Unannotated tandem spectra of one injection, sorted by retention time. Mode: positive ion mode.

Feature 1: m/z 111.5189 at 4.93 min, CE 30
42.034=28 / 69.994=12 / 70.991=5 / 78.999=100 / 79.997=39 / 83.997=37 / 84.994=10 / 88.004=62 / 89.002=24 / 91.009=11 / 92.006=4 / 93.002=4 / 94.000=3 / 97.010=3 / 98.000=11 / 98.961=3 / 98.997=2 / 100.014=7 / 101.010=2

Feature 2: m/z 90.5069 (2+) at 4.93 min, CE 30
44.049=100 / 55.375=3 / 63.941=4 / 82.599=3 / 87.392=3 / 121.720=3

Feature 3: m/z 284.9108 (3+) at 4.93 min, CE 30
95.085=2 / 98.962=3 / 112.528=2 / 116.972=16 / 139.988=8 / 201.061=2 / 202.859=4 / 211.205=2 / 215.889=33 / 217.906=4 / 220.868=14 / 226.942=3 / 233.900=46 / 233.925=2 / 238.879=11 / 243.884=100 / 256.916=27 / 261.895=48 / 284.911=44 / 325.937=2 / 379.557=2

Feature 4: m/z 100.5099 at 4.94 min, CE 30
59.060=100 / 60.044=16

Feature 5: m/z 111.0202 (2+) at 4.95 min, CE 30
69.994=5 / 78.999=47 / 79.997=5 / 83.997=14 / 88.004=34 / 89.002=2 / 90.507=100 / 91.009=6 / 91.505=9 / 93.002=1 / 97.010=2 / 98.000=3 / 99.512=67 / 100.014=5 / 100.510=6 / 111.020=58 / 115.964=14 / 117.960=2 / 131.534=4 / 133.975=8 / 138.980=8 / 156.991=2

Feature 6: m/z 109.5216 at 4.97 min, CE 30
42.034=19 / 56.987=1 / 67.054=1 / 68.993=11 / 77.001=7 / 77.999=100 / 82.997=5 / 85.007=1 / 86.006=4 / 87.004=68 / 89.008=49 / 90.008=5 / 98.014=23 / 99.014=3

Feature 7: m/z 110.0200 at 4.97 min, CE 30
42.034=25 / 68.993=6 / 69.994=6 / 77.999=50 / 78.999=48 / 82.997=1 / 83.997=5 / 87.004=31 / 88.004=100 / 89.008=28 / 90.008=7 / 91.009=2 / 97.009=8 / 98.014=12 / 98.962=2 / 99.013=3 / 100.014=2 / 108.021=1 / 110.020=92

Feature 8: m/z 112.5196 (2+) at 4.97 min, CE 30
70.991=5 / 79.997=47 / 80.498=4 / 80.995=7 / 84.994=11 / 89.002=43 / 89.502=3 / 90.001=6 / 91.505=100 / 92.006=10 / 92.503=15 / 98.007=3 / 100.510=81 / 101.011=10 / 101.509=12 / 112.519=10 / 117.960=14 / 119.957=3 / 132.531=6 / 135.970=10 / 140.975=10 / 158.986=3

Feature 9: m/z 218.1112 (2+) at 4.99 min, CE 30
57.070=26 / 69.070=100 / 85.101=60 / 95.085=42 / 113.096=38 / 135.927=61 / 139.988=38 / 144.612=23 / 152.685=23 / 167.038=25 / 176.953=24 / 179.607=25 / 185.010=26 / 189.006=23 / 198.007=24 / 200.129=30 / 203.021=28 / 216.015=30 / 218.109=84 / 239.033=37 / 318.518=23 / 433.067=22

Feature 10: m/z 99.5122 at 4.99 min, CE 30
58.029=97 / 69.033=100 / 72.044=43 / 88.985=42

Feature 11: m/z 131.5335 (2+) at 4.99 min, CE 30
69.994=4 / 78.999=16 / 79.997=2 / 83.997=2 / 86.096=40 / 88.004=16 / 89.002=2 / 90.507=97 / 91.009=7 / 91.505=12 / 99.512=84 / 100.014=6 / 100.510=10 / 108.517=1 / 111.020=100 / 111.522=8 / 112.018=12 / 115.964=4 / 119.528=2 / 131.533=9 / 133.975=4 / 138.980=4

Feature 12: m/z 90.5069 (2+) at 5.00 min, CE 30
43.281=3 / 44.049=100 / 78.180=3 / 88.004=3

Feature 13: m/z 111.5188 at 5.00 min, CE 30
42.034=24 / 43.983=1 / 63.059=1 / 69.994=12 / 70.991=6 / 78.999=100 / 79.997=37 / 83.997=29 / 84.994=13 / 88.004=57 / 89.002=21 / 91.009=13 / 93.002=5 / 94.000=1 / 97.009=2 / 98.000=7 / 98.007=2 / 98.961=2 / 98.997=3 / 100.014=9 / 101.011=1

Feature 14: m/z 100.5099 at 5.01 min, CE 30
59.060=100 / 60.044=13

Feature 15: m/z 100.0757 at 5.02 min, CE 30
59.060=2 / 100.076=100

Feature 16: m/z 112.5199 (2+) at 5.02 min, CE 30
70.991=5 / 79.997=47 / 80.497=3 / 80.995=7 / 84.994=11 / 89.002=32 / 89.502=3 / 90.001=5 / 91.505=100 / 92.006=9 / 92.503=14 / 98.007=3 / 98.998=3 / 100.510=75 / 101.011=7 / 101.509=11 / 112.519=7 / 117.959=13 / 132.531=4 / 135.970=8 / 140.975=7 / 158.986=2

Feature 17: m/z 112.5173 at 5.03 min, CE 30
42.034=23 / 70.991=12 / 79.997=100 / 80.995=14 / 84.994=24 / 85.993=3 / 89.002=73 / 90.001=12 / 92.006=16 / 94.000=4 / 98.007=3 / 98.997=7 / 99.996=1 / 100.957=2 / 101.011=13

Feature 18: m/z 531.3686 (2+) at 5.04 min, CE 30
121.100=4 / 133.086=29 / 145.654=4 / 149.134=3 / 155.071=9 / 177.112=10 / 200.165=3 / 227.793=4 / 265.252=4 / 309.235=8 / 309.279=100 / 310.281=17 / 448.644=4 / 466.652=4 / 467.662=4 / 489.669=6 / 560.626=3

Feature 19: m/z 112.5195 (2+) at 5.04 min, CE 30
70.991=6 / 79.997=53 / 80.497=4 / 80.995=6 / 84.994=12 / 89.002=39 / 89.503=3 / 90.001=5 / 91.505=100 / 92.006=10 / 92.503=17 / 94.000=2 / 98.997=3 / 100.510=77 / 101.011=8 / 101.509=12 / 112.519=11 / 117.960=16 / 132.531=4 / 135.970=11 / 140.976=10 / 158.986=2

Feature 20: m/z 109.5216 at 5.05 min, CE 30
42.034=18 / 68.993=11 / 77.001=6 / 77.999=100 / 82.996=5 / 86.006=3 / 87.004=68 / 89.008=45 / 90.008=4 / 98.014=21 / 99.013=2

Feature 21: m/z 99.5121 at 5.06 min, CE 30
51.958=39 / 58.029=69 / 69.034=100 / 70.061=40

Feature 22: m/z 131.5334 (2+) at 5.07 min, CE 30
69.994=4 / 78.999=16 / 79.997=2 / 83.997=3 / 86.096=35 / 88.004=14 / 89.002=2 / 90.507=100 / 91.009=6 / 91.505=13 / 99.512=81 / 100.014=5 / 100.510=10 / 108.517=1 / 111.020=99 / 111.522=8 / 112.018=10 / 115.964=4 / 119.528=1 / 131.533=9 / 133.975=3 / 138.980=4

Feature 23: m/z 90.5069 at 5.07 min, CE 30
44.049=100 / 46.321=3 / 71.454=4

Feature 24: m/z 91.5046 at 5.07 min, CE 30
45.053=99 / 52.960=80 / 79.985=87 / 89.002=100

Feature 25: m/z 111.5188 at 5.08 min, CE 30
42.034=29 / 62.035=1 / 69.994=12 / 70.992=6 / 78.999=100 / 79.997=45 / 83.075=1 / 83.997=31 / 84.994=12 / 88.004=60 / 89.002=24 / 91.009=11 / 92.006=1 / 93.002=5 / 94.000=2 / 97.009=2 / 98.000=11 / 98.007=2 / 98.962=2 / 98.998=2 / 100.014=9 / 107.933=1

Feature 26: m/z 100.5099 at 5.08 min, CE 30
59.060=100 / 60.044=14

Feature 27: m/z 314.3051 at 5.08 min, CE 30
57.070=9 / 58.073=2 / 71.086=5 / 80.976=2 / 81.070=3 / 82.074=2 / 85.101=6 / 86.060=17 / 86.105=2 / 88.076=2 / 95.085=3 / 100.076=16 / 104.071=5 / 143.959=3 / 296.231=2 / 296.252=4 / 296.295=100 / 314.307=57

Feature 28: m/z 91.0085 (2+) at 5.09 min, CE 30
44.050=100 / 46.050=59 / 73.880=68 / 99.804=62 / 103.797=62 / 177.507=61

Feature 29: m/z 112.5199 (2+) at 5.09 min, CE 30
70.991=6 / 79.997=51 / 80.498=4 / 80.995=7 / 84.994=14 / 89.002=41 / 89.503=3 / 90.001=4 / 91.505=100 / 92.006=11 / 92.503=16 / 98.997=2 / 100.510=81 / 101.011=8 / 101.509=10 / 112.519=10 / 117.959=15 / 119.957=2 / 132.531=6 / 135.970=9 / 140.975=10 / 158.986=2

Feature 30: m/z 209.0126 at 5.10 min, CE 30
117.959=100 / 126.960=16 / 150.067=26 / 158.986=25 / 167.986=23 / 181.089=28

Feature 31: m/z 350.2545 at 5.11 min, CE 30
56.050=5 / 62.986=1 / 91.988=2 / 105.073=4 / 115.094=18 / 117.073=4 / 133.031=2 / 133.104=18 / 135.084=5 / 143.088=19 / 144.084=2 / 144.120=2 / 156.120=24 / 171.120=100 / 172.123=2 / 218.157=5 / 350.253=2

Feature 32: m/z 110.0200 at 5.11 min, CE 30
42.034=26 / 59.049=1 / 68.993=7 / 69.994=7 / 77.999=57 / 78.999=51 / 82.996=2 / 83.997=5 / 87.004=36 / 88.004=99 / 89.008=30 / 90.008=7 / 91.009=1 / 97.009=9 / 98.014=13 / 98.962=1 / 99.013=3 / 100.014=2 / 108.021=1 / 110.020=100

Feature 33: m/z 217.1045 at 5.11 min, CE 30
135.926=6 / 176.952=2 / 217.105=100

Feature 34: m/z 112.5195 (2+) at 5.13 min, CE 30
70.991=6 / 79.997=44 / 80.498=4 / 80.995=8 / 84.994=11 / 89.002=34 / 89.503=3 / 90.001=5 / 91.505=100 / 92.006=10 / 92.503=14 / 98.998=3 / 100.510=67 / 101.011=8 / 101.509=10 / 112.519=8 / 117.960=13 / 119.957=2 / 132.531=6 / 135.970=8 / 140.976=9 / 158.986=2

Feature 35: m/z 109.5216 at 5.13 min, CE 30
42.034=20 / 56.987=1 / 65.993=1 / 68.993=11 / 77.001=6 / 77.999=100 / 82.997=6 / 85.007=1 / 86.006=2 / 87.004=70 / 88.004=1 / 89.008=49 / 90.008=4 / 98.014=21 / 99.013=2

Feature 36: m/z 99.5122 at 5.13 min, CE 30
58.026=44 / 58.029=86 / 69.034=100 / 72.044=36 / 82.029=39 / 83.085=61

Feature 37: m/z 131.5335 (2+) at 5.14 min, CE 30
69.994=4 / 78.999=16 / 79.997=2 / 83.997=2 / 86.096=36 / 88.004=15 / 89.002=2 / 90.507=100 / 91.009=6 / 91.505=12 / 99.512=79 / 100.014=5 / 100.510=11 / 108.517=1 / 111.020=97 / 111.522=8 / 112.018=12 / 115.964=4 / 119.528=1 / 131.533=10 / 133.975=3 / 138.980=4

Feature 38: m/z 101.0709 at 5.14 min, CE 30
59.060=100 / 60.044=14 / 70.013=1 / 85.028=1 / 101.071=39

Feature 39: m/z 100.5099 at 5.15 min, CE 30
59.060=100 / 60.044=14

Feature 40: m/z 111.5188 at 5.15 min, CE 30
42.034=28 / 63.925=1 / 69.993=10 / 70.991=5 / 78.999=100 / 79.997=37 / 83.997=31 / 84.994=9 / 88.004=63 / 89.002=26 / 91.009=10 / 92.006=2 / 93.002=5 / 94.000=3 / 97.009=3 / 98.000=12 / 98.961=2 / 98.997=2 / 100.014=13 / 101.011=1

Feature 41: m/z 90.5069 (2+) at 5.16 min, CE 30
44.049=100 / 128.762=4 / 135.322=4

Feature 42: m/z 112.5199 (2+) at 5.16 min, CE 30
70.991=6 / 79.997=43 / 80.497=4 / 80.995=7 / 84.994=11 / 89.002=32 / 89.503=3 / 90.001=4 / 91.505=100 / 92.006=11 / 92.503=15 / 94.000=2 / 98.997=2 / 100.510=71 / 101.011=7 / 101.509=11 / 112.519=10 / 117.959=13 / 132.531=5 / 135.970=9 / 140.975=9 / 158.986=3

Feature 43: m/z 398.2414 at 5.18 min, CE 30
398.104=1 / 398.131=1 / 398.241=100 / 398.350=1 / 398.378=1

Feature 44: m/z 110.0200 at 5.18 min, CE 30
42.034=21 / 68.993=6 / 69.994=5 / 77.999=44 / 78.999=36 / 82.996=1 / 83.997=3 / 87.004=29 / 88.004=75 / 89.008=26 / 90.008=6 / 91.009=1 / 93.002=1 / 97.009=6 / 98.014=12 / 98.962=1 / 99.013=3 / 100.014=2 / 108.020=1 / 110.020=100

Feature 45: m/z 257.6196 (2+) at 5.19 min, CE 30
57.070=74 / 57.463=2 / 58.073=4 / 69.081=2 / 74.041=2 / 77.751=3 / 173.700=2 / 175.089=5 / 197.390=2 / 215.888=10 / 233.900=14 / 234.900=2 / 348.121=100 / 349.122=13 / 350.116=7 / 389.148=17 / 390.149=4

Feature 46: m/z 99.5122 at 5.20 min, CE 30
58.029=75 / 69.034=100 / 72.044=76 / 82.065=43

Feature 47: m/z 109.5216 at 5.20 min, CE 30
42.034=18 / 68.993=11 / 77.001=5 / 77.999=100 / 82.996=6 / 86.006=3 / 87.004=61 / 88.005=1 / 89.008=47 / 90.008=6 / 96.009=1 / 98.014=21 / 99.013=2

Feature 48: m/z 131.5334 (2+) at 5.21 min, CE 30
69.994=4 / 78.999=15 / 79.997=2 / 83.997=2 / 86.096=32 / 88.004=16 / 89.002=2 / 90.507=96 / 91.009=5 / 91.505=11 / 99.512=79 / 100.014=5 / 100.510=9 / 108.517=1 / 111.020=100 / 111.522=8 / 112.018=12 / 115.964=5 / 119.528=1 / 131.533=10 / 133.975=3 / 138.980=4

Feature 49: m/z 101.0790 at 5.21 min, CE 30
59.060=100 / 60.044=14 / 70.013=1 / 101.079=54

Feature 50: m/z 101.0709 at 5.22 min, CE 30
59.060=100 / 60.044=14 / 85.028=1 / 101.071=38

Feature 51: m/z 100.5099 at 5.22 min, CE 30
59.060=100 / 60.044=14

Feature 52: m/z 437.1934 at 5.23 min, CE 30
303.121=1 / 437.193=100

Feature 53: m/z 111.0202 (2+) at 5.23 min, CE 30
69.994=7 / 78.999=42 / 79.997=5 / 83.997=13 / 88.004=27 / 89.002=2 / 90.507=100 / 91.009=6 / 91.505=9 / 97.010=2 / 98.000=3 / 99.512=64 / 100.014=5 / 100.510=7 / 111.020=56 / 115.964=13 / 117.959=1 / 131.533=4 / 133.975=7 / 138.980=8 / 139.988=2 / 156.991=1

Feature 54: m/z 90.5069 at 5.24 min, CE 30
44.049=100 / 45.053=5 / 47.073=3

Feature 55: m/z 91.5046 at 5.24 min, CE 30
44.050=76 / 45.053=100 / 79.997=87

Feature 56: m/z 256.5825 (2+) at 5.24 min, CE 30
69.070=3 / 81.070=2 / 95.085=4 / 97.101=4 / 107.085=35 / 115.964=3 / 119.085=4 / 132.980=2 / 135.080=100 / 136.084=10 / 146.959=3 / 172.974=10 / 202.984=4 / 209.011=14 / 215.889=6 / 221.050=2 / 227.021=3 / 232.026=3 / 233.900=9 / 250.039=4 / 251.021=4 / 265.035=4

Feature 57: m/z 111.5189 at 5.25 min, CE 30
42.034=28 / 43.037=1 / 69.994=13 / 70.992=4 / 78.999=100 / 79.997=39 / 83.997=25 / 84.994=11 / 88.004=62 / 89.002=24 / 91.009=11 / 93.002=6 / 97.010=3 / 98.000=10 / 98.997=4 / 100.014=8 / 101.011=2

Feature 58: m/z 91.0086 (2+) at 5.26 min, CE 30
61.100=87 / 67.413=97 / 172.267=100

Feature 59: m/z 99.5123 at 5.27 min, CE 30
58.029=88 / 69.034=100 / 72.045=61 / 81.993=44

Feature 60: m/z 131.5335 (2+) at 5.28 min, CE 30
69.994=4 / 78.999=15 / 79.997=2 / 83.997=2 / 86.096=33 / 88.004=13 / 89.002=2 / 90.507=100 / 91.009=6 / 91.505=11 / 99.512=74 / 100.014=4 / 100.510=9 / 111.020=99 / 111.522=8 / 112.018=11 / 115.964=4 / 119.528=1 / 131.533=10 / 133.975=3 / 138.980=4 / 139.988=1

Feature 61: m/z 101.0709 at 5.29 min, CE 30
59.060=100 / 60.044=13 / 85.028=1 / 101.071=41

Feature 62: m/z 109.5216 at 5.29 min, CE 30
42.034=19 / 67.054=1 / 68.993=12 / 77.001=7 / 77.999=100 / 82.997=7 / 85.006=2 / 86.006=5 / 87.004=63 / 88.005=1 / 89.008=51 / 90.008=5 / 98.014=24 / 99.013=2 / 107.019=1

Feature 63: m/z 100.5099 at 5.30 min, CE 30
59.060=100 / 60.044=15

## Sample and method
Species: Lacticaseibacillus casei
Instrument: Thermo Orbitrap Exploris 120
Dose: 1.5 mM
Material: bacterial cells
Medium: MRS
Treatment: hydrogen peroxide oxidative stress
Method: positive ion mode, reversed phase
Time: 2 hours
Genotype: evolved strain
Data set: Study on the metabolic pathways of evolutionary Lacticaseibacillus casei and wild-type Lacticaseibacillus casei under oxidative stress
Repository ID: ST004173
